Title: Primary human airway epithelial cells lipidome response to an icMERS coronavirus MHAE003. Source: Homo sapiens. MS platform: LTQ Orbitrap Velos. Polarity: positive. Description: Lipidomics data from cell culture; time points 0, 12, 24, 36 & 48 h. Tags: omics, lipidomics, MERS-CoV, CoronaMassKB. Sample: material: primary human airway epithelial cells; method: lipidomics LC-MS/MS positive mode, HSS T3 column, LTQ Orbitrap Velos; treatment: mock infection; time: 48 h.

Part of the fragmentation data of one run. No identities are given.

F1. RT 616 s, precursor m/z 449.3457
peak_mz,norm. int.
181.144,5
376.319,100
377.322,6
389.346,9
391.365,10
392.219,6
393.122,18
403.773,4
404.418,33
417.349,5
431.356,29
432.310,14

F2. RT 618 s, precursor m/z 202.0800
peak_mz,norm. int.
142.083,11
145.142,6
173.101,8
184.115,100
185.055,10

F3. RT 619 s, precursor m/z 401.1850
peak_mz,norm. int.
119.049,100
138.128,5
149.059,5
221.150,4
241.085,5
246.184,5
354.241,8

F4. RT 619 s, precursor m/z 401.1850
peak_mz,norm. int.
119.019,5
247.149,5
265.158,76
341.230,7
344.372,4
345.316,4
365.300,5
369.287,10
382.349,6
383.266,100
384.389,5

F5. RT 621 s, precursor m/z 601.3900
peak_mz,norm. int.
138.137,68
153.134,10
184.201,57
185.208,38
216.119,66
217.107,34
218.149,8
225.253,8
299.281,95
300.288,33
302.196,18
303.208,24
385.389,13
386.352,19
387.368,12
460.399,18
467.529,11
468.468,48
469.470,23
489.496,31
499.375,21
500.412,100
501.435,43
541.400,8
543.426,8
569.352,11
583.487,20
584.520,8

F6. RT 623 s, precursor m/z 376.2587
peak_mz,norm. int.
209.113,10
292.269,11
293.216,100
302.235,54
358.255,74
359.249,4

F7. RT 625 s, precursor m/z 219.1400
peak_mz,norm. int.
121.038,5
135.145,15
149.087,22
158.976,7
161.062,8
163.172,12
173.197,65
175.213,11
177.221,15
191.140,17
201.145,100

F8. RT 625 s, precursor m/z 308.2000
peak_mz,norm. int.
102.091,11
123.055,4
207.112,100
224.139,71
290.186,7
308.196,85

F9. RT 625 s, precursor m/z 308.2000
peak_mz,norm. int.
207.089,100
207.764,11
224.165,50
225.123,13
270.888,4
290.238,19
291.206,15

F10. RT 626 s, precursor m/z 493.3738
peak_mz,norm. int.
102.127,43
338.315,6
377.314,7
380.328,55
381.332,42
392.293,100
393.300,32
394.296,13
435.444,5
475.386,8
476.457,4

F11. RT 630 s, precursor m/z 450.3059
peak_mz,norm. int.
251.284,4
265.275,4
279.342,8
289.275,5
319.389,9
363.439,5
376.420,12
377.381,10
391.312,16
392.383,53
393.377,100
395.448,6
407.349,7
419.468,8
433.427,36
434.515,10
436.265,4
442.025,4

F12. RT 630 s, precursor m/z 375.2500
peak_mz,norm. int.
209.129,3
290.186,2
292.203,2
293.186,6
302.187,6
318.181,2
358.250,3
375.247,100

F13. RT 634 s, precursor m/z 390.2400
peak_mz,norm. int.
289.165,7
306.177,100
307.153,18
333.207,11
334.170,5
362.308,5
372.309,13

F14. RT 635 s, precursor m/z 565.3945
peak_mz,norm. int.
156.134,11
174.171,25
392.338,100
547.486,54

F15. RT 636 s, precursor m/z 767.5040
peak_mz,norm. int.
374.300,10
376.287,8
381.079,5
392.279,100
668.554,5
669.583,17
749.608,16

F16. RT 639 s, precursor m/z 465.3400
peak_mz,norm. int.
308.196,66
374.243,42
392.253,100

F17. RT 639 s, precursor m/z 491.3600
peak_mz,norm. int.
100.112,89
116.107,16
308.196,100
374.243,52
376.259,7
392.253,83

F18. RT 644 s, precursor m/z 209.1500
peak_mz,norm. int.
95.077,7
115.022,100
123.118,5
125.139,6
131.121,5
149.148,9
153.152,15
165.185,16
167.205,12
181.224,8
191.131,61
191.934,5

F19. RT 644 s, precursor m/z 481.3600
peak_mz,norm. int.
392.374,24
393.337,100
394.275,83
421.308,6
445.367,5
462.478,5
463.371,22
481.354,12

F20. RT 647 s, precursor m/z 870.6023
peak_mz,norm. int.
323.372,16
392.399,25
393.312,17
409.337,23
527.530,17
540.282,18
593.300,12
604.468,13
609.461,14
627.393,13
685.727,59
740.365,13
766.040,22
782.277,28
785.532,25
789.673,14
803.661,72
810.624,19
811.683,15
812.406,28
821.817,26
828.820,17
834.688,27
838.421,15
841.383,13
852.892,100
853.611,59
861.553,13

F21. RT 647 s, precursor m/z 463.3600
peak_mz,norm. int.
376.259,100
388.194,10
392.249,4
407.088,5
407.132,6
463.363,47

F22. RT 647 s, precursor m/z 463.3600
peak_mz,norm. int.
376.296,100
388.385,9
405.305,11
406.219,5
407.148,13
431.393,9
445.449,31
446.235,14

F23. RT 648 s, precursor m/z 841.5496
peak_mz,norm. int.
449.311,10
450.198,43
455.265,14
531.310,9
541.662,10
551.623,10
553.433,11
570.855,11
583.453,11
589.609,13
593.502,9
656.630,100
673.526,11
729.812,18
741.390,11
753.447,10
756.287,15
757.531,15
783.636,16
794.980,16
796.842,11
797.804,14
805.425,21
806.555,26
809.487,23
823.595,32
824.569,28
832.991,12

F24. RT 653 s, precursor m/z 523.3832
peak_mz,norm. int.
132.061,100
291.320,4
392.381,17
393.275,13
409.280,4
410.492,6
411.410,6
421.239,22
436.269,8
449.406,8
463.316,15
465.322,17
487.523,6
491.404,12
505.256,52
506.412,9

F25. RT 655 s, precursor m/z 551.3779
peak_mz,norm. int.
142.070,8
160.149,13
392.299,100
392.940,5
533.496,38

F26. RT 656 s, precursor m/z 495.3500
peak_mz,norm. int.
102.073,42
103.063,37
300.272,7
326.273,12
337.214,6
339.365,7
376.265,8
382.279,6
392.297,75
393.345,62
394.293,100
395.304,9
396.364,12
419.334,8
421.283,17
431.942,6
435.440,18
436.333,13
437.388,42
439.067,12
451.313,10
452.375,6
455.128,7
459.411,10
463.378,11
477.368,67
478.297,25
486.838,20

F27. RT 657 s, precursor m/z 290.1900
peak_mz,norm. int.
149.154,5
167.193,7
171.182,4
207.249,8
227.235,5
229.277,5
230.233,5
232.183,5
233.233,9
234.180,56
235.018,4
244.291,5
245.300,4
247.225,5
253.285,8
271.280,67
272.263,100
273.156,30

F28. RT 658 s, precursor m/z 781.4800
peak_mz,norm. int.
317.740,24
381.427,20
389.254,26
390.415,82
392.321,44
394.469,31
395.256,42
403.251,18
409.369,33
481.399,24
515.530,19
544.318,26
614.150,18
661.696,23
682.538,22
683.484,33
694.673,57
696.289,22
718.508,21
721.455,68
723.478,33
737.320,19
738.279,33
745.514,21
749.493,64
759.526,22
763.755,100
764.662,81

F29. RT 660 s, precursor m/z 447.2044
peak_mz,norm. int.
136.052,3
165.031,8
241.062,3
297.125,6
353.187,44
391.142,23
447.205,100

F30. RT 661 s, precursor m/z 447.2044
peak_mz,norm. int.
297.241,4
344.369,6
345.306,7
353.239,60
391.185,100
391.835,4
428.397,5
429.394,19
430.479,7
431.206,4
